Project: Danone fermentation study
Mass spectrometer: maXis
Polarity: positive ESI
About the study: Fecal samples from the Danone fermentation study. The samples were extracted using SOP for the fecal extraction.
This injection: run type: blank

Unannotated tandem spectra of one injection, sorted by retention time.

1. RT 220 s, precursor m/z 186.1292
75.027:10 107.053:12 113.027:4 123.118:4 127.094:5 145.105:17 163.115:100 164.121:5 181.125:95 182.123:6 186.132:26

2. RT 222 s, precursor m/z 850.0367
245.938:4 337.944:7 563.964:6 675.979:10 765.951:4 807.999:100 809.006:19 850.044:15

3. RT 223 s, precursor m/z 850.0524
175.988:8 289.945:6 319.929:8 431.950:6 523.970:4 563.967:12 675.976:11 676.974:5 808.000:100 808.997:13 809.971:5 850.051:25

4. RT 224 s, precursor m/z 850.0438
173.077:4 178.111:4 218.908:5 245.940:4 246.923:7 283.133:4 344.897:4 386.999:5 429.949:7 469.008:5 523.957:6 526.485:5 588.032:6 655.970:7 675.982:6 690.959:4 693.667:4 695.988:4 807.754:5 808.002:100 809.014:21 850.050:38

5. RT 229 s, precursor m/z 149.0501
77.040:5 88.931:5 88.951:4 98.060:5 104.008:4 105.033:100 106.036:8 121.028:15 146.070:6 147.069:7

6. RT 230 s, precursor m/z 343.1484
105.035:24 163.075:100 164.077:13 341.063:6

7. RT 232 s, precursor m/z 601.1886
126.150:6 142.134:5 146.004:6 164.100:5 222.016:5 231.037:8 235.941:6 283.168:5 327.983:5 337.106:7 342.003:6 362.867:5 365.130:13 366.067:5 367.121:6 385.235:5 471.300:5 473.561:5 479.000:6 513.137:5 526.517:5 601.184:100

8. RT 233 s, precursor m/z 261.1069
93.068:6 112.046:7 122.095:9 149.124:7 155.017:5 180.222:8 183.214:5 190.082:6 193.097:13 196.024:7 207.176:8 209.157:6 215.020:5 219.055:7 221.072:12 227.125:7 238.932:7 243.161:8 244.952:6 246.991:10 259.162:6 261.109:100

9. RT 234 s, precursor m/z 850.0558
245.934:5 248.916:4 339.927:4 543.962:4 563.962:7 675.985:8 807.999:100 808.989:19 810.002:5 850.045:24

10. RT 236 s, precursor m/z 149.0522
95.051:7 105.033:100 107.043:5 107.085:8 114.024:8 130.010:10 146.996:10

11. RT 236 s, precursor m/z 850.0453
232.923:4 236.957:5 238.959:5 245.932:8 299.927:5 317.939:5 319.937:8 426.045:5 452.940:8 480.005:6 561.971:6 563.971:10 581.969:4 583.975:8 608.465:4 675.982:15 693.983:5 695.980:4 807.882:6 808.001:100 809.003:19 850.046:31

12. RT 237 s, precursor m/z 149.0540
81.008:8 105.033:100 105.070:7 106.033:7 113.959:7 120.056:6 127.043:8

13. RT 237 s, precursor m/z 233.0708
97.062:86 115.041:51 144.976:69 147.020:71 154.944:63 175.084:46 193.081:54 198.066:71 207.052:100 209.060:74 211.028:63 211.942:94 214.992:69 218.064:91 223.062:77

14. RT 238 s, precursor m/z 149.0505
77.039:5 95.040:5 105.034:100 107.937:4 115.029:10 125.038:8 126.994:6 137.041:8 146.999:8

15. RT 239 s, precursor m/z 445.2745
118.091:6 125.055:7 163.053:8 176.135:7 188.942:6 191.987:6 208.962:7 229.077:6 231.131:6 237.043:6 267.040:7 299.036:6 346.137:7 383.174:8 387.086:6 402.786:7 408.023:6 410.493:8 425.310:11 426.316:6 443.203:6 445.276:100

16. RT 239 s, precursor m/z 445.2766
105.038:4 117.088:5 127.096:3 149.063:3 175.127:3 181.092:3 213.068:3 216.091:4 217.164:4 242.105:3 251.180:3 275.119:3 301.997:3 337.107:4 355.120:3 376.442:3 380.185:4 403.029:3 405.161:3 409.039:4 425.316:5 445.277:100

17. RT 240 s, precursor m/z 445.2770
115.067:5 117.095:9 163.075:5 167.066:5 191.030:5 212.066:7 229.122:4 267.069:4 294.060:5 314.198:4 316.041:5 325.158:5 330.859:6 340.223:9 347.081:4 371.143:4 399.076:4 421.966:4 425.019:6 437.108:4 443.199:4 445.282:100

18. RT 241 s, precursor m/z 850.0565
245.935:6 431.944:5 543.956:4 563.972:5 655.969:6 675.981:7 807.997:100 809.011:17

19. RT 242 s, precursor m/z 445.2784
105.029:9 132.992:9 149.020:8 178.020:9 179.970:11 197.081:9 238.997:8 257.069:8 263.993:7 275.070:8 278.908:8 282.016:9 287.117:9 306.130:16 319.057:8 321.184:12 337.097:10 338.106:9 362.683:8 389.025:11 407.063:8 445.276:100

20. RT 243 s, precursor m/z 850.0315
175.989:6 246.924:7 247.935:5 299.929:4 543.968:7 655.967:4 675.977:12 693.987:7 808.002:100 808.999:17 809.987:5 823.045:4

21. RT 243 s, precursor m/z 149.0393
81.070:12 87.046:8 95.052:13 105.032:100 121.029:10 122.018:8 130.964:11 133.087:11 136.047:9

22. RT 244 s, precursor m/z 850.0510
245.936:5 675.972:6 808.002:100 809.000:17 850.048:36

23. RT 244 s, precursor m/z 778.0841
84.083:8 133.063:8 151.024:10 173.990:9 201.146:8 285.062:12 290.182:8 326.160:8 340.952:10 346.848:12 359.206:11 428.060:12 444.108:8 512.437:9 521.931:11 525.313:9 561.984:11 637.904:13 693.988:100 709.375:10 736.031:26 770.848:8

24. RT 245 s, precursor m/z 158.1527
100.026:7 102.092:8 105.032:6 111.045:3 117.961:4 128.948:8 138.033:6 140.107:6 141.088:3 145.049:6 156.035:6 158.154:100

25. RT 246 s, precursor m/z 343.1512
105.033:32 113.133:5 145.033:6 163.074:100 164.079:16 255.085:5

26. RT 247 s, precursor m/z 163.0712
84.958:7 105.033:65 110.978:6 119.085:6 149.063:9 152.988:5 153.067:8 158.010:6 163.075:100

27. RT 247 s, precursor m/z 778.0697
159.035:7 198.106:7 230.926:9 243.922:9 244.944:8 315.939:8 332.060:11 364.134:10 452.051:8 472.254:9 541.970:9 564.487:9 602.980:8 607.126:10 690.177:11 693.987:100 694.988:22 705.259:9 736.041:47 737.033:9 755.270:8 775.987:13

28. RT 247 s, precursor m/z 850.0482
243.942:5 245.939:7 675.982:9 700.084:4 807.890:6 808.002:100 809.008:16 850.050:29

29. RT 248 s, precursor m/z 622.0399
89.061:46 131.976:42 182.948:42 228.008:51 253.067:46 257.059:70 281.162:46 285.697:37 302.916:37 329.960:39 337.104:67 341.203:43 365.131:100 410.046:37 413.974:54 468.088:57 471.052:37 534.533:64 570.299:39 581.029:42 584.899:54 596.150:39

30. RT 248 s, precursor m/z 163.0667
94.064:11 98.985:11 102.971:20 105.034:100 106.041:19 106.963:11 107.052:12 117.067:18 119.087:10 137.042:12 144.082:18 145.069:20 151.031:12 151.076:20

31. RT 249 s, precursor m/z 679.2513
337.104:58 338.106:8 365.135:100 366.138:17 367.153:9 367.271:5 597.949:11 627.118:4 641.014:7

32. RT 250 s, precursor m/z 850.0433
245.937:7 543.953:4 563.971:7 655.982:6 675.986:8 693.985:6 808.000:100 808.995:12 850.044:50

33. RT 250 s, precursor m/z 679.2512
133.087:8 172.931:4 287.064:4 304.047:5 337.104:65 338.113:14 339.118:4 365.136:100 366.138:10 492.038:5 584.923:5 597.946:11 598.956:7 601.061:5 639.991:6

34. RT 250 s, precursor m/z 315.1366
105.033:13 149.060:100 150.065:11

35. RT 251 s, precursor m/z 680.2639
157.137:4 177.118:6 203.843:6 213.090:5 239.818:5 327.875:5 337.053:4 337.103:81 338.106:17 339.108:8 358.111:4 364.981:6 365.057:5 365.134:100 366.136:31 414.462:6 581.218:5 587.904:5 597.953:25 599.947:6 639.996:5 667.975:5

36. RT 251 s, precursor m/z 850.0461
175.996:7 319.934:6 563.971:5 655.969:7 675.982:11 807.925:8 808.001:100 809.007:23 810.032:4 850.048:27

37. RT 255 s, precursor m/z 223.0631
91.060:26 105.037:19 109.102:12 122.045:14 127.034:14 135.117:15 136.930:13 160.030:15 163.100:14 165.061:19 169.032:14 172.951:13 183.057:16 203.108:13 205.077:15 207.031:16 208.030:15 209.005:29 212.947:25 213.977:19 218.000:21 223.064:100

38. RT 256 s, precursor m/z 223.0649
115.842:14 125.049:15 135.043:10 143.086:14 149.072:10 159.961:11 163.069:10 167.055:11 173.081:10 176.987:15 179.094:12 180.984:11 184.135:13 190.958:13 191.003:11 193.079:11 197.974:13 202.945:11 207.034:23 209.013:45 211.087:13 223.064:100

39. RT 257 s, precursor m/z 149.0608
105.033:35 139.971:1 149.059:100

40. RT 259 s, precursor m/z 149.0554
87.045:7 105.034:100 123.078:5 130.008:8 133.015:6

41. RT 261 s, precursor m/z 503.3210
118.096:6 141.128:7 145.027:7 161.019:9 175.138:11 183.209:6 233.033:6 252.916:8 265.180:6 270.923:6 285.068:6 318.961:7 359.160:6 380.959:8 388.207:9 405.942:6 432.409:8 482.112:8 488.114:6 489.880:6 498.502:8 503.319:100

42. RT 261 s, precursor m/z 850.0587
563.962:4 675.985:7 807.997:100 809.011:14 850.051:16

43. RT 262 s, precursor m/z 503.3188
100.112:6 133.083:6 238.775:5 247.940:5 249.021:6 297.250:8 322.016:5 327.161:6 331.182:5 337.103:7 348.114:8 356.171:5 422.204:7 458.495:5 459.499:5 462.846:5 481.289:5 483.334:7 484.372:11 490.467:7 500.352:6 503.315:100

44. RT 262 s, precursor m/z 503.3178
118.993:5 126.980:5 159.101:6 233.175:4 240.957:4 257.127:4 302.160:4 313.178:4 331.103:6 345.117:5 349.190:5 392.752:6 406.097:4 412.294:4 435.065:4 442.918:4 462.067:6 469.959:4 483.365:6 484.462:4 500.257:5 503.317:100

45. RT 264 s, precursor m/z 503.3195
150.996:7 193.001:8 241.028:12 248.915:7 267.112:10 268.150:8 284.896:8 310.951:7 347.026:10 348.118:11 365.184:7 387.108:10 411.935:7 445.286:9 451.322:8 469.007:7 481.168:9 483.325:7 501.028:7 501.300:9 501.424:14 503.324:100

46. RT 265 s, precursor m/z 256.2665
79.050:55 85.100:45 97.104:71 106.029:51 125.095:53 135.109:45 139.106:55 139.153:96 155.156:55 156.107:57 159.129:51 159.977:51 179.178:45 193.157:55 195.022:51 212.107:71 215.126:47 231.066:53 232.985:43 236.957:51 240.266:100 251.040:61

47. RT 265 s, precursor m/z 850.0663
380.914:4 431.953:5 563.960:5 675.985:7 693.997:5 765.964:7 808.002:100 808.996:21 810.011:5

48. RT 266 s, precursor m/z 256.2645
105.033:16 121.100:7 123.120:7 145.096:6 150.128:6 155.011:8 159.113:8 167.141:8 191.175:9 195.058:11 195.958:8 196.075:10 199.098:9 201.129:8 216.164:8 219.185:10 230.001:8 239.113:8 239.150:12 239.199:7 241.225:6 256.263:100

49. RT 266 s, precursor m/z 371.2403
87.042:9 105.069:12 125.100:17 142.022:10 194.089:8 199.057:17 203.078:13 205.118:10 217.053:8 223.131:8 229.151:13 272.235:9 278.169:8 288.938:10 289.879:10 291.093:9 313.709:10 329.191:20 337.212:8 350.179:8 350.965:8 371.241:100

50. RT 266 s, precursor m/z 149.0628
81.073:2 97.053:1 105.034:21 149.059:100

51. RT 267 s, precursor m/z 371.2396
75.902:5 77.003:5 101.059:5 105.031:5 129.053:5 145.991:5 158.962:4 174.132:5 197.188:6 217.123:4 227.163:6 235.125:5 239.163:5 262.051:4 266.183:5 271.103:5 281.172:4 312.181:4 329.192:16 363.144:5 369.282:7 371.239:100

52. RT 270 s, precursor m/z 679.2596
237.986:5 252.917:5 261.111:6 269.215:5 322.339:7 337.104:47 338.111:11 339.113:8 355.258:5 364.820:6 365.080:8 365.135:100 366.133:13 389.084:4 415.018:6 440.094:4 574.969:4 597.943:18 633.048:4 639.986:4 676.242:6

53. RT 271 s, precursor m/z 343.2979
75.884:4 105.032:17 163.075:100 164.074:9 240.233:55 241.234:9 341.268:5

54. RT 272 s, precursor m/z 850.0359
155.984:6 245.933:5 307.085:4 543.959:4 675.986:10 765.942:6 807.753:5 808.001:100 809.007:25 850.048:29

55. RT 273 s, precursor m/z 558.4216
117.090:47 118.094:11 135.096:11 175.127:48 185.086:13 230.248:11 231.169:13 233.174:32 241.796:13 291.172:12 291.220:13 309.230:13 337.107:29 384.179:11 404.483:12 447.938:12 499.172:13 540.012:11 541.396:53 542.392:21 556.410:12 558.417:100

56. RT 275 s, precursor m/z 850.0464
299.928:5 391.936:4 431.954:4 451.956:8 563.974:6 675.977:15 676.970:5 808.003:100 809.011:12 850.046:16

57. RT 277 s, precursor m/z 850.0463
245.939:4 254.968:6 359.947:6 451.958:5 471.955:6 543.961:4 563.963:10 655.968:4 675.978:13 807.999:100 809.001:14 850.058:18

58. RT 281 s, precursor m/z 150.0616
89.062:15 90.907:7 95.084:13 105.033:100 106.037:26 146.032:10 150.061:67

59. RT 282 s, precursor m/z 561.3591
85.097:6 86.099:6 111.081:5 115.077:6 117.091:13 118.087:5 127.112:5 134.968:5 195.047:5 271.162:6 278.096:6 297.135:5 321.238:5 337.107:5 339.982:7 484.960:7 508.495:5 515.981:5 528.512:8 537.015:9 541.071:7 561.362:100

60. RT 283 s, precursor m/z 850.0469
182.970:5 431.951:5 675.980:14 694.016:6 807.903:5 808.001:100 809.004:25 850.048:16

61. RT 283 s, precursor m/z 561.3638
116.073:5 136.003:10 143.145:5 149.057:6 151.007:5 194.879:5 212.922:5 241.071:6 259.938:5 265.175:6 284.901:6 292.936:6 337.051:5 337.115:7 351.175:6 352.083:5 365.134:8 411.131:7 516.928:5 541.398:5 558.418:8 561.363:100

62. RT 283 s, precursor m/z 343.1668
105.034:17 163.074:100 164.080:11 261.101:4 341.245:4

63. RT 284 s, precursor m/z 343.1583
95.015:7 105.033:18 106.037:5 163.076:100 164.081:11 325.254:7 341.261:5
